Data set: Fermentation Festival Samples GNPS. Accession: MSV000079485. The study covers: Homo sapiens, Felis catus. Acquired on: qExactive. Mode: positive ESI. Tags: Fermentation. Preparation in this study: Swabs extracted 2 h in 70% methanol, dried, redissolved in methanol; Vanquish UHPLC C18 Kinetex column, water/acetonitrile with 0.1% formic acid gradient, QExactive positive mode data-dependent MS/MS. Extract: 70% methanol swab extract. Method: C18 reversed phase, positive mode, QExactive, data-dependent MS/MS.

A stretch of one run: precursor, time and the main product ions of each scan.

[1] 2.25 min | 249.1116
129.0699 <61> 131.0855 <98> 143.0855 <29> 145.0647 <27> 157.0648 <52> 159.0803 <233> 161.0958 <94> 171.0801 <57> 173.0594 <31> 187.0751 <240> 189.0908 <135> 199.0750 <38> 204.0778 <101> 213.1111 <24> 216.0779 <38> 221.1169 <50> 231.1015 <100> 249.1116 <1000>.

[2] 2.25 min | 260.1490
119.0857 <173> 123.0805 <277> 125.0959 <41> 127.0753 <47> 137.0959 <82> 143.1065 <89> 147.0804 <132> 155.1065 <79> 161.0957 <56> 165.0908 <327> 179.1064 <148> 183.1014 <1000> 189.0907 <48> 207.1014 <532> 207.1371 <145> 225.1118 <113> 225.1473 <63> 243.1223 <182>.

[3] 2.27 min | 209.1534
107.0858 <243> 109.0650 <294> 109.1014 <214> 121.0648 <235> 121.1011 <244> 123.0805 <1000> 125.0961 <318> 133.1012 <434> 135.0803 <194> 149.0596 <317> 149.0959 <235> 149.1323 <211> 151.0753 <191> 151.1116 <808> 153.0909 <192> 173.1321 <224> 177.0544 <371> 209.1534 <337>.

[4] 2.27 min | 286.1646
101.0600 <128> 123.0805 <399> 125.0598 <617> 127.0753 <241> 129.0545 <174> 139.0753 <154> 141.0909 <697> 144.9974 <97> 185.1171 <94> 187.1121 <103> 191.1064 <96> 205.1221 <94> 209.1170 <525> 215.1073 <194> 233.1166 <346> 250.1460 <116> 251.1275 <1000> 269.1374 <429>.

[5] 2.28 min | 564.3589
131.0702 <32> 133.0858 <1000> 137.0596 <34> 167.0701 <169> 168.0736 <32> 177.1125 <134> 301.1054 <38> 303.1222 <37>.

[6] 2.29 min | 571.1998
167.0700 <33> 181.0494 <335> 205.0854 <15> 213.0730 <11> 219.1015 <78> 220.1042 <68> 239.0915 <12> 249.1117 <202> 250.1150 <199> 357.1141 <83> 441.1355 <14> 511.1769 <35> 571.1992 <1000>.

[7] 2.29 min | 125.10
105.0699 <39> 107.0495 <24> 107.0858 <411> 109.0650 <22> 125.0961 <1000>.

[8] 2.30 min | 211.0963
121.0648 <42> 123.0441 <398> 125.0597 <109> 133.1011 <33> 147.0803 <34> 147.1166 <34> 149.0595 <761> 165.0908 <576> 165.1271 <61> 167.0698 <35> 175.0752 <78> 175.1115 <38> 193.0857 <1000> 193.1220 <111>.

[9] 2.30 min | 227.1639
107.0857 <243> 109.0650 <132> 109.1014 <1000> 121.1012 <243> 123.0805 <685> 125.0961 <398> 127.0753 <134> 127.1117 <322> 133.1010 <287> 135.0803 <139> 149.1323 <197> 151.1115 <767> 167.1429 <120> 169.1221 <121> 173.1323 <219> 189.1120 <117> 191.1428 <261> 209.1533 <460>.

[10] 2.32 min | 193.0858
105.0701 <209> 119.0858 <109> 123.0441 <586> 133.0645 <128> 133.1010 <271> 135.0803 <144> 135.1168 <63> 147.0803 <75> 147.1167 <124> 149.0230 <76> 149.0596 <962> 161.0596 <257> 165.0909 <562> 165.1274 <116> 169.9733 <74> 175.0754 <106> 175.1118 <120> 193.0857 <1000>.

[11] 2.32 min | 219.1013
109.1013 <49> 129.0698 <71> 131.0855 <191> 141.0697 <101> 157.0647 <136> 158.0723 <48> 159.0803 <285> 161.0959 <50> 169.0644 <101> 173.1172 <56> 174.0673 <293> 175.0751 <88> 186.0674 <75> 189.0908 <986> 191.1065 <92> 195.9429 <71> 201.0908 <378> 219.1011 <1000>.

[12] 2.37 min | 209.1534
107.0858 <242> 109.0650 <480> 109.1013 <246> 121.0649 <226> 121.1013 <284> 123.0805 <1000> 125.0962 <196> 133.1011 <448> 149.0596 <393> 149.0960 <204> 151.0752 <446> 151.1116 <950> 163.1115 <223> 173.1324 <238> 177.0544 <379> 191.1062 <208> 191.1429 <215> 209.1536 <319>.

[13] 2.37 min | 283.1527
101.0600 <157> 109.0651 <210> 123.0419 <213> 123.0805 <266> 137.0959 <172> 165.0908 <293> 183.1017 <281> 187.1117 <198> 189.0909 <164> 205.1221 <333> 207.1012 <217> 223.1325 <198> 225.1118 <256> 229.1218 <168> 247.1326 <436> 251.1250 <166> 265.1425 <1000> 283.1512 <769>.

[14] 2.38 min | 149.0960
103.0545 <58> 105.0337 <397> 105.0701 <77> 107.0495 <52> 107.0858 <221> 107.9507 <50> 111.0446 <19> 115.9696 <29> 121.0287 <169> 121.0648 <108> 121.1012 <195> 125.9607 <14> 130.9666 <88> 131.0490 <177> 131.0854 <182> 149.0960 <1000>.

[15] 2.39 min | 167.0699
105.0338 <1000> 107.0858 <94> 109.0650 <36> 121.1013 <100> 123.0443 <41> 149.0596 <39> 149.0960 <60> 167.0700 <133>.

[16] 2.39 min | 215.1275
107.0858 <75> 109.0650 <268> 109.1015 <150> 119.0856 <60> 123.1171 <87> 127.0755 <57> 127.1118 <954> 133.1011 <389> 137.0960 <156> 151.1116 <353> 155.1065 <1000> 161.0959 <149> 169.1217 <45> 179.1063 <342> 197.1168 <452> 215.1270 <189>.

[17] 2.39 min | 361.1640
105.0701 <39> 109.0651 <36> 123.0442 <48> 133.0644 <52> 135.0804 <42> 137.0593 <100> 149.0595 <42> 151.0752 <42> 161.0598 <119> 161.0959 <101> 163.0752 <1000> 167.0701 <296> 181.0495 <291> 181.0855 <142> 189.0910 <421> 193.0858 <606> 207.1018 <54> 283.0968 <47>.

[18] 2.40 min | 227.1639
107.0858 <153> 109.1015 <1000> 121.1013 <206> 123.0805 <445> 123.1169 <84> 125.0962 <376> 127.0755 <104> 127.1118 <321> 133.1011 <195> 135.0803 <96> 149.1324 <194> 151.1117 <677> 153.0909 <86> 167.1429 <104> 169.1221 <106> 173.1324 <184> 191.1429 <222> 209.1537 <408>.

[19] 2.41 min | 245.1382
107.0858 <193> 109.1014 <48> 116.9668 <30> 121.1014 <85> 125.0962 <1000> 135.0804 <98> 139.1118 <48> 143.1066 <59> 153.0910 <86> 163.1116 <76> 171.1014 <225> 189.1120 <642> 199.0440 <52> 227.0579 <46> 227.1275 <290> 245.1379 <458>.

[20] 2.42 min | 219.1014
129.0699 <83> 131.0855 <196> 141.0698 <119> 157.0648 <137> 158.0727 <42> 159.0804 <308> 169.0644 <101> 170.0725 <45> 174.0673 <296> 175.0753 <88> 186.0674 <77> 187.0754 <79> 189.0908 <1000> 191.1064 <93> 201.0908 <384> 219.1014 <947>.

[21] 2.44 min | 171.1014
101.0965 <70> 107.0858 <615> 109.0653 <39> 111.0806 <101> 117.0700 <42> 125.0961 <1000> 135.0804 <117> 139.0391 <45> 153.0908 <60>.

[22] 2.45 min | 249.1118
129.0700 <64> 131.0857 <102> 143.0854 <31> 145.0646 <23> 157.0649 <46> 159.0803 <242> 161.0961 <79> 171.0802 <58> 173.0600 <26> 187.0752 <237> 189.0909 <134> 199.0753 <43> 204.0780 <127> 216.0778 <40> 219.1013 <24> 221.1170 <39> 231.1012 <98> 249.1118 <1000>.

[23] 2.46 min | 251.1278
107.0494 <356> 109.0650 <194> 123.0805 <160> 135.0803 <148> 145.0647 <356> 145.1010 <206> 159.0806 <158> 173.0961 <480> 175.0755 <281> 181.0860 <177> 189.0906 <150> 191.1085 <151> 197.0122 <188> 201.0908 <569> 213.0236 <174> 219.1014 <1000> 233.0284 <344> 233.1174 <877>.

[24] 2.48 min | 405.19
107.0494 <49> 131.0491 <67> 133.0648 <38> 151.0753 <46> 161.0596 <109> 163.0752 <203> 167.0701 <1000> 181.0857 <67> 187.0753 <31> 193.0858 <247> 323.1271 <31> 405.1893 <75>.

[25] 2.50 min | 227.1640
107.0858 <117> 109.1014 <1000> 119.0857 <52> 121.1012 <119> 123.0805 <363> 123.1168 <60> 125.0962 <167> 127.0754 <81> 127.1118 <297> 133.1012 <156> 135.0803 <58> 149.1323 <160> 151.1116 <589> 167.1428 <79> 169.1221 <117> 173.1323 <135> 191.1428 <185> 209.1535 <278>.

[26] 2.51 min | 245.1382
107.0858 <189> 109.1014 <54> 111.0804 <33> 121.1014 <55> 125.0962 <1000> 135.0804 <77> 139.1117 <38> 143.1065 <65> 153.0910 <75> 163.1118 <43> 171.1013 <243> 189.1120 <673> 199.0440 <41> 227.0588 <63> 227.1275 <314> 245.1380 <442>.

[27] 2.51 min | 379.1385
121.0647 <41> 133.0859 <40> 137.0592 <31> 153.0543 <35> 167.0700 <152> 179.0701 <193> 181.0493 <816> 181.0846 <114> 193.0854 <76> 207.0649 <1000> 213.0909 <41> 241.0855 <54> 251.0386 <124> 269.0499 <368> 269.0807 <45> 273.1116 <94> 301.1065 <137> 333.1331 <44>.

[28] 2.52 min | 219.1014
105.0338 <131> 109.1014 <57> 129.0699 <75> 131.0854 <169> 141.0697 <94> 155.1066 <69> 157.0646 <133> 159.0803 <252> 163.0275 <53> 169.0645 <102> 173.1172 <58> 174.0673 <319> 175.0753 <94> 186.0674 <67> 189.0908 <1000> 191.1064 <85> 201.0908 <386> 219.1013 <912>.

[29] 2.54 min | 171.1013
101.0964 <66> 105.0702 <35> 107.0858 <647> 109.0651 <32> 111.0808 <85> 117.0702 <49> 125.0961 <1000> 135.0804 <98> 153.0910 <57>.

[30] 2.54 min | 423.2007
107.0494 <43> 131.0491 <51> 133.0647 <31> 151.0753 <32> 161.0595 <94> 163.0752 <165> 167.0701 <1000> 181.0856 <56> 187.0751 <34> 193.0858 <210> 201.0908 <35> 233.1169 <35> 423.1967 <74>.

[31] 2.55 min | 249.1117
129.0698 <63> 131.0855 <106> 143.0855 <29> 145.0646 <25> 157.0646 <65> 159.0803 <287> 161.0958 <91> 171.0801 <54> 173.0596 <27> 187.0751 <277> 189.0907 <143> 199.0749 <40> 204.0778 <132> 216.0779 <40> 219.1012 <26> 221.1167 <49> 231.1012 <113> 249.1117 <1000>.

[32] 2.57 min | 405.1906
107.0494 <45> 131.0491 <69> 133.0648 <32> 151.0753 <33> 161.0596 <100> 163.0752 <189> 167.0701 <1000> 181.0857 <58> 193.0857 <236>.

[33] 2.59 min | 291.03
105.0337 <268> 116.9663 <60> 149.0594 <34> 202.9812 <32> 220.9921 <368> 247.0078 <1000> 261.0233 <92> 268.0542 <33> 273.0232 <497> 291.0339 <491>.

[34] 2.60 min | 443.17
105.0337 <163> 149.0596 <687> 187.0078 <114> 220.9920 <46> 233.0781 <1000> 247.0076 <229> 273.0233 <874> 291.0338 <846> 295.1018 <59> 303.0688 <43> 339.0913 <68>.

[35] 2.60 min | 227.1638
107.0858 <125> 109.1015 <240> 121.1013 <124> 123.0806 <213> 125.0962 <1000> 127.1120 <65> 133.1012 <120> 135.0805 <81> 149.1324 <74> 151.1116 <307> 153.0909 <80> 163.1116 <53> 167.1065 <103> 171.1014 <68> 173.1324 <78> 189.1119 <150> 191.1430 <111> 209.1538 <215>.

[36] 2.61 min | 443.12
105.0337 <149> 149.0596 <716> 187.0080 <115> 220.9920 <47> 233.0782 <1000> 247.0077 <230> 273.0233 <918> 291.0339 <875> 295.1017 <59> 303.0682 <40> 339.0915 <81>.

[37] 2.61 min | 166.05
100.9915 <83> 105.0338 <1000> 106.0370 <81> 116.9660 <35> 119.0017 <128> 139.9825 <35> 141.9784 <37> 142.9666 <41> 142.9788 <93> 145.0171 <134> 161.0121 <42> 163.0276 <611>.

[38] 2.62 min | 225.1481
107.0857 <32> 119.0857 <45> 127.0754 <45> 137.0960 <214> 147.1166 <41> 149.0960 <133> 165.1272 <69> 189.1272 <119> 207.1378 <1000> 225.1469 <47>.

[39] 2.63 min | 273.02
105.0338 <429> 116.9663 <86> 202.9804 <41> 204.9978 <35> 219.0122 <37> 220.9921 <639> 229.0446 <39> 247.0077 <1000> 261.0233 <124> 273.0229 <252>.

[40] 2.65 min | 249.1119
129.0700 <79> 131.0855 <125> 143.0857 <38> 157.0647 <60> 159.0804 <278> 161.0960 <121> 171.0802 <57> 187.0753 <256> 189.0910 <156> 189.1271 <45> 191.1062 <34> 199.0751 <39> 204.0780 <131> 216.0781 <41> 221.1170 <50> 231.1013 <131> 231.1363 <37> 249.1119 <1000>.

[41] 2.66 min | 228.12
105.0338 <283> 108.0892 <45> 125.0962 <100> 126.0995 <175> 149.0596 <1000> 172.1047 <37> 189.1121 <58> 190.1154 <125>.

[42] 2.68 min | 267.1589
101.0600 <64> 107.0856 <46> 121.1012 <79> 123.0805 <100> 125.0597 <81> 149.0960 <115> 163.1113 <55> 167.1065 <157> 171.1168 <50> 189.1270 <129> 191.1064 <190> 197.1168 <61> 207.1378 <115> 209.1169 <1000> 231.1375 <130> 249.1117 <136> 249.1482 <296> 267.1577 <204>.

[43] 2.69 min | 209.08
106.0416 <233> 107.0858 <229> 109.0650 <505> 121.0649 <516> 121.1012 <257> 123.0805 <181> 125.0598 <318> 133.1011 <197> 135.1166 <185> 145.1011 <731> 149.0596 <818> 149.0960 <290> 153.0909 <190> 163.1115 <827> 177.0544 <696> 191.0702 <201> 191.1064 <1000> 209.0806 <302>.

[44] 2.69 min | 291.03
105.0337 <264> 116.9664 <48> 149.0596 <43> 202.9812 <30> 220.9921 <398> 247.0077 <1000> 261.0233 <88> 268.0537 <61> 273.0232 <507> 291.0338 <476>.

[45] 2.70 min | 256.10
101.0603 <44> 105.0338 <1000> 106.0370 <141> 125.0958 <41> 143.0358 <547> 145.0169 <78> 149.0597 <169> 152.0411 <117> 163.0276 <525> 171.0495 <77> 171.0667 <135> 180.0728 <47> 181.0379 <117> 197.0125 <100> 203.1066 <83> 221.1175 <184> 227.0582 <154> 245.0695 <519>.

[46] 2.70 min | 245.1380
107.0857 <169> 121.1014 <85> 125.0961 <1000> 135.0805 <81> 139.1116 <56> 143.1064 <71> 153.0910 <112> 163.1113 <65> 171.1014 <322> 189.1119 <572> 227.0582 <54> 227.1275 <290> 245.1377 <467>.

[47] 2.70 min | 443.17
105.0337 <156> 149.0596 <749> 187.0078 <132> 220.9920 <58> 233.0781 <587> 247.0076 <258> 273.0232 <1000> 291.0338 <984> 295.1014 <68> 303.0694 <49> 339.0911 <85>.

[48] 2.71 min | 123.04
105.0338 <1000> 105.0701 <39> 117.9664 <46>.

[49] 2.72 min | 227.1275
105.0338 <248> 107.0858 <464> 109.1014 <358> 111.0445 <245> 121.1013 <1000> 123.0807 <295> 125.0962 <632> 135.1167 <492> 139.1117 <320> 145.1011 <399> 149.0959 <217> 151.1117 <234> 163.1115 <663> 167.0703 <352> 181.1222 <369> 189.1119 <348> 191.1061 <227> 227.1273 <989>.

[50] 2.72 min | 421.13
109.1014 <49> 125.0961 <125> 149.0596 <46> 183.0650 <80> 189.1120 <68> 233.0759 <77> 251.0389 <101> 251.0795 <43> 269.0494 <377> 275.0751 <56> 279.0700 <85> 293.0858 <304> 323.1115 <282> 341.1223 <457> 359.1327 <1000> 377.1434 <708> 383.1639 <261> 403.1226 <103>.

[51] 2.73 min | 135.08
105.0703 <40> 107.0494 <46> 107.0858 <325> 109.0649 <20> 115.0544 <32> 117.0700 <151> 135.0804 <1000>.

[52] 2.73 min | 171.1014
101.0966 <66> 107.0858 <697> 111.0807 <74> 117.0702 <32> 125.0962 <1000> 135.0804 <118>.

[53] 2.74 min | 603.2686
227.0582 <88> 245.0693 <805> 263.0798 <504> 415.1634 <1000>.

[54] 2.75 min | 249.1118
129.0698 <72> 131.0855 <129> 143.0855 <49> 149.0959 <46> 157.0648 <58> 159.0803 <266> 161.0959 <121> 171.0800 <72> 187.0752 <287> 189.0909 <171> 189.1269 <73> 191.1064 <62> 199.0750 <41> 204.0780 <122> 221.1167 <54> 231.1014 <125> 231.1372 <69> 249.1118 <1000>.

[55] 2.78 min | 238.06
105.0338 <1000> 106.0373 <42> 116.9664 <112> 138.0548 <33> 139.9819 <90> 149.0596 <525> 150.9839 <165> 154.9816 <42> 182.9737 <53> 194.9735 <46> 197.0287 <49> 212.9842 <190> 215.0391 <539> 220.9895 <91>.

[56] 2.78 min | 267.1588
109.0650 <153> 121.1014 <162> 123.0805 <247> 125.0596 <148> 125.0960 <212> 135.0801 <140> 149.0959 <206> 163.1117 <137> 167.1065 <160> 173.0960 <167> 189.1273 <305> 191.1064 <394> 207.1376 <261> 209.1169 <1000> 213.1271 <159> 231.1377 <422> 249.1480 <544> 267.1564 <458>.

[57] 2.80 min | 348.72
102.0678 <315> 105.0338 <47> 124.0806 <179> 131.0703 <43> 133.0859 <1000> 146.0936 <34> 149.0592 <38> 177.1120 <176> 197.0126 <30>.

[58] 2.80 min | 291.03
105.0337 <275> 116.9664 <54> 149.0596 <32> 202.9809 <35> 204.9971 <30> 220.9921 <394> 247.0077 <1000> 261.0232 <92> 273.0232 <519> 291.0337 <487>.

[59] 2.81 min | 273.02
105.0337 <519> 116.9663 <89> 202.9815 <46> 204.9974 <48> 219.0127 <47> 220.9921 <670> 229.0446 <50> 247.0077 <1000> 261.0232 <119> 273.0231 <261>.

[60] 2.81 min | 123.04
105.0338 <1000>.
